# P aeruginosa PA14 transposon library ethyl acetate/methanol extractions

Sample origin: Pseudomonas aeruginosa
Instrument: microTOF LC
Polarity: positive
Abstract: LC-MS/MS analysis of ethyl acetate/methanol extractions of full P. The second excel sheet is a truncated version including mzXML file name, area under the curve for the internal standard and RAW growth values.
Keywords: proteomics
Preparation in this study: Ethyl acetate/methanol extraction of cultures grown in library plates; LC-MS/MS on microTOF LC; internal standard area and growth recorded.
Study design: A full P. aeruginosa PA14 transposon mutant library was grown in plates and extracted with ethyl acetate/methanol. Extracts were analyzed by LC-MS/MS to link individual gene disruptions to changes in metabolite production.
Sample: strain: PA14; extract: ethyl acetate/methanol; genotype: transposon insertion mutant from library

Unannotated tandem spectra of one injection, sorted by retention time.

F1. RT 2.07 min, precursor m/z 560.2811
[
140.070	512
168.063	416
169.096	675
185.091	497
199.105	487
203.102	4809
204.106	350
217.119	9999
218.125	888
225.114	315
231.096	5854
232.097	715
244.128	436
245.115	1476
314.143	304
330.204	604
344.176	512
]

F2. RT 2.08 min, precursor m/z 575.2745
[
106.051	1089
115.090	1089
120.081	7177
182.098	1257
198.121	2876
213.115	1229
216.102	1927
217.130	9999
218.133	2123
226.111	3574
227.104	1257
234.110	2066
244.129	5556
245.128	5502
247.125	1285
297.112	1201
330.141	1229
331.158	6425
342.177	1620
398.120	1201
428.212	6650
429.214	2123
]

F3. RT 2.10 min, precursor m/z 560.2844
[
86.095	330
168.067	450
185.090	362
199.107	532
203.103	3803
204.105	345
211.141	308
217.118	9999
218.120	1423
231.098	5585
232.103	828
245.119	374
330.201	741
]

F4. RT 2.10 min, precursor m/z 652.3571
[
180.111	313
181.099	694
195.108	409
198.128	445
208.106	1351
209.099	445
211.141	662
217.118	2900
226.121	864
276.172	740
314.171	9999
315.176	1587
321.189	1049
322.178	1266
323.181	373
339.203	1931
340.202	366
427.255	409
436.264	363
634.357	1152
635.361	327
]

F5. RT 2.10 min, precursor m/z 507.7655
[
110.070	2319
155.094	1379
169.133	2101
195.110	1911
208.109	2759
217.121	9999
237.118	2477
246.124	2225
263.113	1473
265.163	1535
266.130	2602
267.119	1535
314.171	4043
327.148	2383
328.172	1881
346.159	2727
363.173	3134
473.217	1661
474.201	4606
475.215	3134
477.272	1411
491.228	1442
]

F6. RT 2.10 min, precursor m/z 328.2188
[
70.064	1069
72.077	817
94.069	394
116.070	1332
127.088	434
136.065	394
146.027	565
169.130	1069
183.147	2946
184.156	626
198.122	404
207.106	454
208.105	636
211.138	404
213.125	908
215.140	2724
217.121	414
229.155	9999
230.160	1594
276.173	848
321.188	1231
322.173	1211
]

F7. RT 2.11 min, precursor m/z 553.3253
[
147.076	1658
167.078	501
183.149	1855
184.109	783
195.076	346
201.122	551
211.144	2834
212.104	2051
227.102	474
229.153	467
230.114	679
244.130	9999
245.135	1330
246.133	454
292.195	504
310.144	682
310.212	444
327.165	857
343.193	434
]

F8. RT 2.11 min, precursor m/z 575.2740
[
70.061	1149
102.055	810
120.080	3257
167.118	1055
201.137	885
217.133	8266
218.136	998
226.119	2203
244.132	1412
245.130	4482
275.100	847
323.177	1167
331.160	4897
332.165	1394
349.659	791
392.200	772
428.214	9999
429.214	2636
462.224	1846
471.237	942
530.270	753
544.197	734
]

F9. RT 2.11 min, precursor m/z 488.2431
[
70.065	1295
102.052	1146
120.079	7050
147.075	3525
148.062	828
196.112	870
203.103	955
211.137	807
217.134	9999
218.137	1763
232.100	870
233.124	807
244.131	5712
245.120	3757
246.133	1189
251.144	828
261.139	828
297.112	807
309.724	828
324.154	934
341.181	6518
342.182	3078
]

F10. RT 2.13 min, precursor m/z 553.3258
[
70.063	348
147.075	1359
183.148	1489
197.124	397
211.144	2390
212.138	345
227.102	668
229.156	561
244.130	9999
245.132	1285
310.210	363
407.263	340
]

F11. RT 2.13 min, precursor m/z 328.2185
[
70.063	2546
98.048	434
122.101	434
128.067	400
139.085	400
146.041	412
151.122	423
169.138	990
172.040	601
180.040	400
181.093	423
183.150	1401
185.168	968
190.023	478
204.100	478
208.103	956
211.143	667
215.138	9999
216.141	1568
229.154	4004
230.155	601
322.187	412
]

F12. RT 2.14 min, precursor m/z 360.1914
[
70.065	1357
86.092	1138
102.052	619
127.088	619
132.102	699
155.057	679
159.084	1177
175.147	679
184.117	638
193.133	638
201.119	1197
212.139	659
215.080	718
215.146	679
217.138	1496
226.118	978
229.155	9999
230.157	1117
241.090	778
247.119	638
292.134	878
312.203	738
]

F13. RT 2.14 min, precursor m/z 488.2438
[
70.063	2140
114.053	889
120.080	4111
147.072	2019
159.068	1226
168.116	914
183.142	1250
195.119	1587
197.146	1009
212.140	1731
213.114	1226
217.135	6728
218.131	1899
226.118	1153
233.127	3198
244.127	9950
245.122	9999
246.129	1538
263.124	1226
279.132	986
325.214	961
341.181	4880
]

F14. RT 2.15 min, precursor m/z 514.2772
[
70.061	2031
120.087	1424
155.081	5410
159.078	1293
183.148	1636
187.076	2717
197.128	2717
214.119	1662
215.136	1135
229.157	1372
244.135	1319
254.148	2929
261.827	1267
284.124	9999
300.153	1477
302.137	2058
355.192	1688
357.172	1187
383.198	1451
415.216	8837
416.216	1847
453.152	1451
]

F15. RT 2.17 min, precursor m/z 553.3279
[
147.076	1791
183.149	1312
211.144	2666
227.102	418
244.131	9999
245.132	987
310.212	326
]

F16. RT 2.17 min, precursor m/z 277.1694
[
70.064	3432
84.044	1697
86.094	1957
92.071	588
98.058	1792
115.089	738
116.068	575
130.050	738
137.073	958
147.076	1697
165.138	917
167.151	698
169.132	5405
181.122	547
183.148	9999
184.155	930
197.128	1669
211.144	8100
213.150	629
227.101	2025
244.129	2407
264.202	1039
]

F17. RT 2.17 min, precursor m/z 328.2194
[
70.064	1055
72.082	370
84.081	471
86.095	572
166.007	415
169.133	1145
171.146	471
173.041	516
180.111	561
181.092	404
183.150	662
190.036	640
203.042	415
208.117	741
211.138	482
212.098	381
215.139	9999
216.141	1817
217.148	561
229.156	1560
230.157	449
284.128	427
]

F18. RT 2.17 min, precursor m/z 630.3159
[
120.080	313
129.105	503
147.079	1160
222.122	350
227.100	336
240.131	679
244.130	9999
245.135	984
304.163	324
369.195	865
387.201	563
391.194	1025
630.325	746
]

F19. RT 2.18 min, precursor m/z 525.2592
[
70.067	655
86.096	695
147.075	3315
148.071	962
193.097	481
199.110	428
211.144	722
217.119	1377
219.100	508
225.123	428
227.106	1230
233.130	535
239.144	468
244.130	9999
245.131	1189
246.104	428
302.143	628
314.171	695
357.208	1003
363.208	454
414.229	441
493.172	588
]

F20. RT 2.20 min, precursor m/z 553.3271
[
147.075	1599
183.149	1240
211.144	2195
227.101	408
244.131	9999
245.130	928
310.213	319
]

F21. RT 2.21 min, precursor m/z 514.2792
[
102.052	1093
132.098	1697
155.080	4209
169.131	1648
170.131	1550
173.118	1093
187.067	2381
197.127	3425
229.150	1859
243.135	6049
244.131	1925
254.155	1827
261.157	1387
266.119	962
284.125	9999
285.122	1712
302.136	1468
383.189	2578
397.211	2430
415.217	9638
416.219	2903
514.284	1338
]

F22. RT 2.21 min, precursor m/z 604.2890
[
116.070	2644
136.074	5258
169.133	4953
197.130	5722
201.125	919
227.104	7714
229.128	1831
233.128	7338
245.111	2005
261.124	9818
262.128	1816
326.170	9999
327.174	2165
342.183	1413
360.192	3776
361.194	1018
441.231	3410
442.246	1026
461.228	1680
489.233	7143
490.239	1565
604.294	1163
]

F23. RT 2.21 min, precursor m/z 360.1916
[
70.059	732
98.061	627
104.053	561
120.077	542
124.010	371
153.095	371
173.103	703
181.093	1350
196.049	456
198.098	371
201.109	513
213.125	637
217.136	1169
218.136	409
229.156	9999
230.161	2167
244.128	371
245.125	380
249.090	361
263.136	1321
286.054	380
312.183	428
]

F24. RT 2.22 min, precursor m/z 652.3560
[
86.092	604
181.102	1333
183.146	1081
208.109	2378
211.145	641
217.119	2993
218.122	918
226.118	1660
229.158	1295
244.127	1295
276.172	1069
296.162	604
314.171	9999
315.175	1396
316.163	755
322.178	1887
328.141	704
339.205	2390
391.233	1107
427.254	1321
634.346	881
635.362	654
]

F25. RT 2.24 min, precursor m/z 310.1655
[
70.062	2595
71.068	377
85.066	423
105.055	400
120.079	3210
129.109	400
130.086	1965
147.114	2125
148.118	594
158.080	411
181.127	674
201.128	400
209.134	640
217.132	4926
218.138	1097
226.153	1726
227.131	685
241.982	571
244.166	9999
245.170	1428
262.178	423
300.171	1017
]

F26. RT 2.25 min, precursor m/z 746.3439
[
129.101	875
147.112	797
167.077	1119
195.073	831
217.133	6987
218.139	521
226.153	1827
229.150	1185
244.165	9999
245.155	2104
259.074	2568
260.076	554
271.153	509
328.125	554
356.135	565
357.125	831
391.230	1163
411.204	753
475.195	1318
488.283	1572
682.354	3278
683.362	2037
]

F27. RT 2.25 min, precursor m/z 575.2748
[
70.064	1772
115.085	643
120.082	3144
198.124	788
213.131	701
216.102	1130
217.133	9462
218.132	1383
226.122	2522
227.124	779
230.116	915
245.128	4995
246.134	1071
295.181	876
305.153	847
314.137	1442
331.159	6767
332.163	1616
341.177	604
428.210	9999
429.213	1957
470.239	847
]

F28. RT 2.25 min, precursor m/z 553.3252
[
70.062	620
147.074	1700
183.148	2182
194.142	460
195.082	525
211.146	2357
212.112	1051
213.127	555
227.104	591
227.181	416
229.154	2138
230.114	964
244.130	9999
245.119	1036
309.143	1167
310.209	540
325.192	460
326.178	606
343.204	555
394.238	394
407.253	525
440.240	839
]

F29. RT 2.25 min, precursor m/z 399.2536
[
127.131	880
139.048	953
143.116	1418
156.086	929
164.102	904
169.060	1418
170.064	953
173.113	856
183.150	3838
205.139	856
211.150	856
213.066	880
223.023	856
229.154	9999
230.160	2077
246.094	856
249.093	904
253.133	1052
266.117	2029
340.200	856
364.181	856
385.191	880
]

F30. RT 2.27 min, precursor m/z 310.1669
[
70.063	1803
84.077	939
104.051	1667
105.057	542
115.086	366
116.063	341
120.081	2575
125.069	442
129.104	578
130.087	1592
147.112	4741
181.092	668
209.132	884
217.133	4963
218.135	829
226.157	1888
227.141	497
244.166	9999
245.159	1371
282.160	357
300.171	1366
301.172	352
]

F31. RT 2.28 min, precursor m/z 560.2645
[
120.081	661
141.102	1293
169.096	2074
217.134	670
245.115	9999
246.114	599
316.166	542
392.181	555
]

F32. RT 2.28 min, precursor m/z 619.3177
[
104.050	825
120.082	1431
126.055	464
130.086	715
147.114	1423
181.097	479
201.105	1549
211.135	409
217.134	1155
226.154	912
229.101	1289
244.165	9999
245.140	715
358.163	472
360.150	424
376.169	2539
377.174	644
391.229	1305
392.236	597
488.289	755
489.290	479
619.319	1407
]

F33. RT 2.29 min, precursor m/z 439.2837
[
70.061	862
88.036	517
126.055	1048
141.100	504
167.121	875
180.048	451
183.147	8910
184.154	544
205.971	438
211.143	8608
213.126	1459
217.124	517
229.156	9999
244.122	478
249.083	504
268.177	451
275.142	451
291.154	438
293.170	491
324.230	716
326.214	2295
327.216	889
]

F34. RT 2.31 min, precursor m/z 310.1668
[
70.064	1179
84.078	1277
85.086	344
100.078	379
104.052	1894
116.070	400
120.080	4848
129.100	2070
130.085	1662
147.114	4567
153.098	337
201.111	344
209.122	779
217.135	4716
218.136	856
226.153	786
227.135	519
228.135	428
244.167	9999
245.157	1516
300.173	1333
301.181	947
]

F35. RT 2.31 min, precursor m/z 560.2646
[
120.079	866
141.100	1594
169.098	2333
170.102	310
217.136	754
245.114	9999
246.118	1041
316.166	1056
392.180	662
]

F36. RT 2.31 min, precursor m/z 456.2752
[
70.064	853
84.040	517
101.069	473
115.084	1964
169.133	3332
197.129	3855
198.123	3266
211.142	737
212.134	517
226.119	9999
227.119	1260
242.148	6484
243.138	4907
244.135	1369
245.131	1001
260.161	4191
261.162	489
325.184	853
340.186	3498
357.213	8217
358.218	1150
360.191	853
]

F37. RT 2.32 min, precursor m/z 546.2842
[
70.061	915
116.074	822
143.116	770
171.110	478
217.010	562
226.116	884
233.131	9999
234.129	1269
243.153	478
247.125	541
261.123	5878
262.128	1072
279.133	1904
280.132	989
303.130	604
313.103	562
343.122	489
344.162	520
346.151	770
357.213	614
376.185	1165
377.845	562
]

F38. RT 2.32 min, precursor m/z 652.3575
[
198.123	585
208.106	1029
211.142	466
213.124	481
217.119	2073
233.125	437
244.129	970
276.173	659
296.164	429
310.215	807
314.171	9999
315.169	651
321.089	392
321.191	762
322.175	954
339.205	836
340.200	341
419.228	622
420.223	370
451.159	363
629.260	377
634.352	1058
]

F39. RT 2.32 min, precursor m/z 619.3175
[
104.050	968
120.087	1250
127.081	867
130.084	1048
201.105	1774
217.127	1351
226.150	1492
227.131	1189
229.105	1189
230.109	1210
244.164	9999
245.115	1612
328.173	846
341.259	927
376.171	1754
377.173	1290
391.232	1854
398.171	867
411.700	907
488.292	1069
611.305	786
619.320	2863
]

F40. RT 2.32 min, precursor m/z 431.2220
[
70.066	1983
86.098	981
116.069	4008
120.081	5356
141.103	5502
142.105	1432
159.087	1432
169.098	8954
170.100	1186
173.128	1227
199.095	1063
217.133	9999
229.150	1411
244.155	1308
245.127	4253
247.111	2331
263.136	4499
264.142	1268
270.130	1247
288.160	1063
316.163	1983
334.184	961
]

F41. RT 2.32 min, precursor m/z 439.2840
[
70.064	1087
86.094	669
98.055	652
183.148	9999
184.153	903
193.133	685
195.106	568
201.119	635
211.145	9931
212.151	1204
213.123	2693
229.153	8412
230.161	1271
231.169	870
244.128	1103
289.145	585
299.126	652
315.150	702
324.231	886
326.210	6738
327.217	1037
416.684	736
]

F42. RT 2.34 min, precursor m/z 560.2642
[
70.062	704
120.079	1004
141.102	2020
148.058	416
169.098	2308
217.132	810
245.114	9999
246.118	1154
263.139	465
298.155	337
316.168	546
392.180	490
]

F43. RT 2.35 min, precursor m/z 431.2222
[
70.060	1485
98.055	632
116.071	2719
120.082	1911
141.103	4558
169.096	9999
170.090	588
182.098	588
185.164	853
210.071	588
215.137	2103
216.142	809
217.132	7485
225.096	853
242.126	573
245.131	3366
247.109	779
263.144	1529
269.141	1088
298.148	618
316.162	1603
360.195	721
]

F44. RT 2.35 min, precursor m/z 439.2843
[
70.062	2646
86.094	2021
98.055	1235
114.940	570
116.069	882
166.122	543
167.117	855
183.146	9999
184.149	638
195.108	638
211.144	9252
212.153	895
213.124	1520
229.154	8900
230.157	1926
240.121	529
277.070	583
315.149	516
326.209	8534
327.216	1262
338.673	516
422.253	597
]

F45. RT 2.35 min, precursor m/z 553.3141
[
167.082	976
183.150	1461
184.106	634
195.076	812
199.190	385
211.146	1439
212.103	4860
213.102	841
229.155	9999
230.118	2900
239.148	442
244.130	834
267.131	720
285.145	470
307.174	413
308.156	806
309.149	1155
325.183	1881
326.185	891
343.204	1426
377.213	485
440.248	1504
]

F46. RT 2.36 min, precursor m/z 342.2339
[
70.067	652
86.092	2202
98.061	764
132.102	831
134.065	652
156.027	674
166.122	629
183.114	809
184.082	719
201.124	719
211.141	1528
225.055	719
228.097	809
228.954	876
229.155	9999
230.157	1011
243.133	989
245.089	854
250.050	719
260.117	764
307.049	764
329.053	696
]

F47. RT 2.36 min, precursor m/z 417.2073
[
70.063	1131
116.072	747
120.082	1996
126.055	502
127.088	7875
128.085	641
147.175	630
155.082	9999
156.087	770
164.104	502
213.129	408
217.057	420
217.133	1389
229.150	1097
233.101	548
244.171	665
245.122	759
263.143	828
274.157	933
302.151	782
352.058	443
400.183	502
]

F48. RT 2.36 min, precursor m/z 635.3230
[
181.093	1498
183.147	726
195.078	871
196.068	771
209.096	1028
211.150	492
213.128	447
217.120	4011
229.153	1463
244.124	693
245.132	994
277.084	1028
294.181	525
296.161	1498
314.173	9999
315.173	1866
316.161	514
341.183	815
342.196	447
356.134	458
391.237	447
617.338	715
]

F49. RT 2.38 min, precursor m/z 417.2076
[
70.064	741
71.063	350
116.072	700
120.080	2130
127.087	6210
128.091	334
155.081	9999
156.088	854
216.119	319
217.133	1286
263.141	1153
274.152	597
302.150	494
]

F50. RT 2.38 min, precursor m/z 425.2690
[
70.062	309
86.098	666
98.057	341
116.070	1503
126.057	373
169.134	5537
170.135	426
183.150	5039
184.150	501
197.128	4414
198.124	341
211.145	9999
212.146	768
215.139	2549
216.145	373
241.153	352
310.207	655
312.192	512
362.103	341
]

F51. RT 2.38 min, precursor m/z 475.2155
[
70.061	511
169.134	302
171.074	2556
183.150	587
219.079	2108
220.080	382
229.155	9999
230.157	1383
]

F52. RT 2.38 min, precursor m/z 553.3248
[
86.097	367
167.081	522
183.150	1527
184.106	850
195.076	808
211.142	1767
212.104	3762
213.109	406
229.155	9999
230.149	648
239.137	357
267.136	399
308.172	354
309.146	1775
325.189	2164
326.182	802
343.201	663
377.213	361
422.242	332
423.220	316
440.250	1437
441.254	319
]

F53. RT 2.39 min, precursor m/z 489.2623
[
70.062	1669
86.094	454
98.060	534
116.071	2790
136.074	4834
137.075	626
183.148	7558
184.142	423
211.145	7802
212.145	933
229.146	889
233.127	9999
234.132	1214
245.124	619
261.125	7704
262.120	724
263.141	2337
279.134	4741
280.132	558
374.203	877
376.186	1681
489.261	399
]

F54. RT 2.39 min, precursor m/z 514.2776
[
86.094	1302
127.088	1191
155.073	1274
159.081	886
164.083	914
183.147	1385
184.108	886
187.070	3877
212.094	997
213.054	1080
226.115	1523
229.152	9999
240.052	886
259.080	914
261.085	942
267.112	997
275.110	997
329.210	1108
376.137	914
408.269	969
469.138	969
511.243	2272
]

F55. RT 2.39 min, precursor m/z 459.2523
[
70.063	1103
98.061	954
120.080	1078
160.050	483
166.089	706
169.131	3557
197.129	1821
198.129	632
211.136	496
213.112	508
215.140	570
229.150	2020
242.156	582
247.111	669
250.080	496
263.139	9999
264.140	904
342.172	483
360.190	8920
361.197	1871
362.661	483
364.202	830
]

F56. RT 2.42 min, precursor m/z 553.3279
[
70.063	334
167.082	539
183.150	1210
184.110	803
195.077	760
211.144	1582
212.104	2450
229.156	9999
230.156	917
239.139	445
267.134	564
308.162	466
309.146	1219
325.187	1457
326.176	790
343.197	839
440.249	1925
441.251	304
553.332	752
]

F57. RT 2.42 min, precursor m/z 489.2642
[
70.061	758
86.095	658
98.059	436
116.070	1948
136.076	3278
183.149	5927
184.152	865
201.119	562
211.144	8954
212.148	1005
217.133	647
233.129	9999
234.130	1442
245.130	825
261.124	6611
262.127	773
263.137	2436
279.134	3100
280.141	495
374.207	924
375.209	510
376.186	1841
]

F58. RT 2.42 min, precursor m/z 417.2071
[
116.076	551
120.082	1869
125.112	505
127.087	6337
132.101	551
155.080	9999
157.080	551
163.112	659
166.081	766
209.084	582
212.090	567
217.134	1103
257.134	505
263.132	536
266.124	597
267.124	551
285.063	505
296.146	704
303.126	628
305.153	551
349.694	659
374.174	536
]

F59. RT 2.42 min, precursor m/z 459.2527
[
70.064	458
126.051	400
169.133	3176
195.110	409
197.125	1854
263.140	9999
264.143	1655
360.193	5468
361.198	1185
]

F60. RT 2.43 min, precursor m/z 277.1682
[
70.064	7319
86.095	5082
98.059	1999
114.091	1294
122.061	2306
125.070	3623
139.088	917
150.055	1200
153.066	1271
167.080	8422
183.148	8637
184.107	4423
195.074	5810
196.066	1317
211.143	3789
212.103	9999
220.141	2258
229.153	2141
239.136	4377
263.139	2423
264.142	2964
266.151	1294
]

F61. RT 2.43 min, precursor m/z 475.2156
[
86.098	567
153.090	709
155.097	674
159.092	674
171.076	940
172.081	620
197.032	550
205.075	550
213.088	1241
219.079	1844
227.135	514
229.157	9999
230.156	1400
234.134	496
245.125	585
255.145	550
263.158	585
288.106	656
291.121	567
308.682	638
342.131	567
363.135	620
]

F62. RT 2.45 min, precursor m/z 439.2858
[
70.063	523
86.094	677
98.058	530
116.070	313
126.052	358
183.149	3300
184.151	425
211.145	2790
212.148	353
229.155	9999
230.158	665
326.209	6205
327.210	1262
]

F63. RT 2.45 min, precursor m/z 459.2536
[
70.062	724
98.060	455
166.088	328
167.116	424
169.133	3589
195.112	820
197.129	1963
213.127	356
217.130	323
229.157	312
251.140	328
263.140	9999
264.145	2071
348.187	590
360.192	8007
361.193	1002
]
